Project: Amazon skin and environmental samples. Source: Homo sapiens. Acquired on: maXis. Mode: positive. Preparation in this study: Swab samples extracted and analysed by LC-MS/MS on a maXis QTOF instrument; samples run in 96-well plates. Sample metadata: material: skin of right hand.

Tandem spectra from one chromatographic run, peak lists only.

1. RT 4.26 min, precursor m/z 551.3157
95.0526 16
167.1107 31
184.0825 17
191.1064 16
209.1143 17
235.1444 17
265.1386 17
280.0529 17
283.0985 16
325.1445 18
335.1836 28
336.1944 21
401.1141 19
457.1610 16
504.9196 16
505.1639 24
549.3036 47
551.3174 100

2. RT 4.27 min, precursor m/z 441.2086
117.0890 13
125.0583 9
132.0726 9
145.1024 8
151.0752 8
155.1078 8
197.0794 13
197.1306 8
253.1017 8
257.1530 8
261.1085 10
343.1900 9
348.1947 8
391.2966 9
405.2816 9
425.3196 8
439.2342 20
441.2111 100

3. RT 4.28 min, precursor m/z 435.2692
107.0890 11
129.0537 9
169.1316 11
227.1262 17
231.1280 14
245.1443 23
250.1243 9
265.1050 9
273.1099 8
377.2384 10
384.1175 10
401.2119 24
403.2150 11
415.2556 9
417.2567 11
433.2141 9
433.2509 23
435.2730 100

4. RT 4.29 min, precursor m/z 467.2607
99.0457 15
131.0555 14
150.1091 14
165.0943 16
205.0609 15
227.0542 20
233.1215 16
251.1263 36
253.1423 13
279.1541 16
309.1656 20
364.2187 21
367.2108 17
408.2205 14
433.2725 21
451.3329 16
465.2478 46
467.2606 100

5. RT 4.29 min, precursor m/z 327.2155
93.0706 58
107.0849 59
129.1033 61
133.0994 74
139.0788 55
154.0957 52
163.1130 51
167.1030 51
171.1028 59
227.1143 57
252.1185 57
256.1497 52
262.0698 53
263.0829 51
285.2778 87
292.1960 56
298.9177 71
309.2079 100

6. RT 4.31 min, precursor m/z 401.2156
83.0528 38
95.0875 75
102.9857 39
123.0456 51
134.1000 40
143.0851 38
195.1427 40
203.1180 40
227.1291 56
229.0897 41
229.1592 42
241.1095 41
245.0787 38
264.0981 38
350.2269 45
363.2276 43
399.3102 90
401.2137 100

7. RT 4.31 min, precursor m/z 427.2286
93.0687 35
99.0465 23
100.0394 22
100.0891 23
158.0895 25
177.0641 22
183.0976 29
205.1232 25
211.0962 30
237.1455 28
285.1292 24
307.1611 24
342.6709 26
375.2150 32
425.0436 27
425.2133 57
425.2515 32
427.2284 100

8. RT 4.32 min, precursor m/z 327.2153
81.0719 50
97.1034 40
111.0812 42
123.0809 36
136.0848 39
143.0907 41
151.1137 37
171.0997 67
209.1259 41
223.1312 59
235.0378 37
241.1050 40
256.1124 42
267.2705 41
293.2053 45
304.1269 43
309.2096 75
327.2126 100

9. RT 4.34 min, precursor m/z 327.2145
83.0891 57
105.0722 53
121.0996 56
137.1002 60
151.1168 59
181.0465 53
193.0876 53
197.1307 53
212.1468 64
226.1418 60
239.1889 55
267.2692 100
284.2203 61
285.2795 85
305.1333 57
308.1271 55
309.2057 65
327.2141 78

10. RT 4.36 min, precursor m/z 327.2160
99.0458 36
109.0295 33
113.0938 37
122.1058 34
137.0950 65
203.0217 35
208.0807 39
211.1345 41
211.1691 40
219.1060 40
241.8310 38
263.1459 35
285.2792 88
290.1835 36
314.1725 38
325.1624 34
325.1924 76
327.2135 100

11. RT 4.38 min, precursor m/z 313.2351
97.0986 51
99.0437 77
107.0875 56
123.1140 100
135.0247 69
161.1315 55
171.1023 83
185.1378 55
185.1703 73
194.1027 53
202.0823 55
222.0957 52
277.2172 82
278.2149 79
293.2081 80
294.2138 71
295.2261 69
296.2210 75

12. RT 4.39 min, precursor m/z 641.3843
109.0669 35
231.0923 41
243.1374 81
298.2101 34
309.1258 31
351.0421 31
355.2450 32
397.1979 41
412.2714 39
415.2128 56
439.2498 42
536.3147 34
575.9284 35
592.8591 35
623.3723 65
625.3815 39
639.3336 49
641.3914 100

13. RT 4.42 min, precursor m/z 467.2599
143.1084 33
175.1121 34
179.0698 35
189.1384 33
233.1217 36
251.0939 48
251.1251 62
305.1856 33
351.1801 37
365.2123 42
387.1395 35
394.1887 43
447.2332 34
465.2478 100
465.2682 56
465.2786 50
465.3146 35
467.2577 85

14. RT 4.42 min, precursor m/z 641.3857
91.0564 100
99.0438 91
126.0943 73
143.0860 72
152.1475 78
179.1123 62
181.1027 89
185.1298 71
228.1552 66
298.2171 62
335.0774 59
345.2224 75
398.2527 63
400.0400 63
603.7812 60
638.2842 63
639.3665 59
641.3860 65

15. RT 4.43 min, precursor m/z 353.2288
89.0660 28
93.0745 25
137.1304 26
153.1151 29
167.1069 26
191.1092 27
199.1371 31
213.1266 28
222.1505 26
235.1362 26
280.1727 31
293.1815 27
314.0810 32
334.7099 28
335.1793 29
337.2279 29
351.2157 43
353.2263 100

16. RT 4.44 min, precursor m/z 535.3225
83.0474 27
187.1124 27
192.1385 25
244.8889 29
257.1334 24
269.1785 25
296.1984 27
303.1554 25
305.2061 24
335.1634 28
377.1982 29
379.2396 26
419.2088 37
434.6928 25
451.1685 25
533.3038 96
533.5745 29
535.3220 100

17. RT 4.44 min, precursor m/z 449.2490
107.0880 18
125.0984 19
213.1644 19
224.1699 19
247.1309 20
250.1559 19
251.1348 20
269.1459 21
273.0180 23
275.0716 19
283.1522 21
305.1396 20
333.1636 31
393.2169 30
429.2409 21
431.2447 19
447.2675 34
449.2509 100

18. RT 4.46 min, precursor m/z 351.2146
99.0457 19
107.0664 13
121.1039 15
149.1000 16
177.0218 14
180.1351 15
183.2115 17
201.1226 14
209.1201 16
211.1395 16
225.1114 14
251.1284 17
269.0675 15
281.0785 18
332.2267 17
333.3016 27
349.1960 60
351.2138 100

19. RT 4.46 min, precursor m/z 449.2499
155.1060 28
183.1039 27
202.1614 32
227.1233 49
245.1404 30
261.1117 41
265.1394 30
315.6648 32
333.1617 32
347.1912 29
349.2008 42
361.1975 32
369.2213 31
375.2007 28
415.2368 56
433.2569 29
434.3155 28
449.2513 100

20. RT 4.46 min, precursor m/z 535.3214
123.1184 14
141.0623 14
167.0105 15
172.0997 12
208.0119 14
275.1276 12
335.1406 13
345.2370 27
356.3468 17
374.3623 20
379.2123 13
394.1964 14
419.2378 22
438.1272 16
475.3117 15
517.3154 16
533.3038 50
535.3181 100

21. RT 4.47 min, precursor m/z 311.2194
98.0668 66
99.0457 80
100.0533 61
109.1042 63
117.0797 71
133.1050 100
135.0848 61
137.0932 63
181.1213 100
211.1345 63
222.1089 62
222.1474 63
257.1834 62
275.1946 75
279.1985 63
287.0930 63
292.1510 90
311.2159 67

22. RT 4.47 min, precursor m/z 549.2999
123.0423 20
125.0616 22
184.0709 34
231.1255 21
238.1323 23
315.1635 20
320.1523 25
424.2161 20
517.2700 20
526.9774 22
531.2896 26
539.7039 20
547.2675 33
547.2825 23
547.3079 36
547.3209 59
547.3707 24
549.2979 100

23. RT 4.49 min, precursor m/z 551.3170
99.0766 35
104.1064 50
123.0434 25
143.1002 20
162.0737 21
184.0750 62
225.1138 28
291.1528 27
307.1645 26
443.1851 22
469.1598 23
475.1470 22
493.2729 23
526.9948 25
530.7308 21
549.3012 66
549.3628 35
551.3171 100

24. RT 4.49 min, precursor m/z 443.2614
97.0673 91
99.0477 79
109.0668 80
121.1068 93
146.1075 90
177.1356 94
181.1266 89
211.0507 85
225.1532 89
226.1028 80
227.1293 80
259.1302 83
269.1653 83
286.1674 98
294.2581 94
311.2370 100
348.0982 93
400.2903 96

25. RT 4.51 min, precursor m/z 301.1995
99.0773 17
147.0751 17
175.0619 16
183.0607 14
183.1387 15
191.1366 16
197.0970 17
207.0781 14
218.1035 14
233.0668 17
239.1224 16
241.1481 16
259.0148 14
261.0858 14
272.1513 13
278.1761 18
283.1686 15
301.1982 100

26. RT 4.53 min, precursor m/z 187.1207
93.0705 25
99.0654 19
109.0959 16
109.1104 20
127.0963 16
133.1026 19
141.0952 23
145.0999 22
163.0012 18
163.1154 22
167.0644 25
169.0152 12
169.1212 14
187.1198 100

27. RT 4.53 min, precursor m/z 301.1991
121.0995 22
125.1027 28
131.1078 26
140.9961 24
150.0993 25
153.0953 35
158.0840 26
162.9707 23
169.0126 24
223.1886 22
252.1184 32
263.1715 24
265.1550 22
265.1878 42
282.2360 21
283.1866 23
285.1962 26
301.1992 100

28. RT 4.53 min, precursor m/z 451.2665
97.1015 18
100.0732 11
125.1014 25
171.1008 17
172.1257 11
194.1303 13
227.0692 12
227.1277 45
245.0707 11
245.1372 30
323.1757 18
351.2211 13
390.2825 12
393.2336 11
415.2327 43
416.2311 20
449.2451 23
451.2670 100

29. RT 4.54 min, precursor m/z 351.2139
89.0621 25
107.0519 26
151.0939 23
167.0207 24
175.1066 36
193.0846 26
195.1232 35
208.1121 26
233.1578 27
245.1543 24
262.1309 25
264.1238 24
287.1838 26
299.2442 26
303.1290 26
349.1984 32
349.2526 29
351.2146 100

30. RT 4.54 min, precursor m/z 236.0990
125.0938 23
144.0935 39
150.1017 34
159.0206 25
163.1129 31
179.1068 36
189.0179 26
189.0917 30
192.0694 25
195.0621 32
195.1009 33
199.0612 27
201.1676 36
214.0852 37
219.1470 35
227.0664 33
228.0679 27
236.0987 100
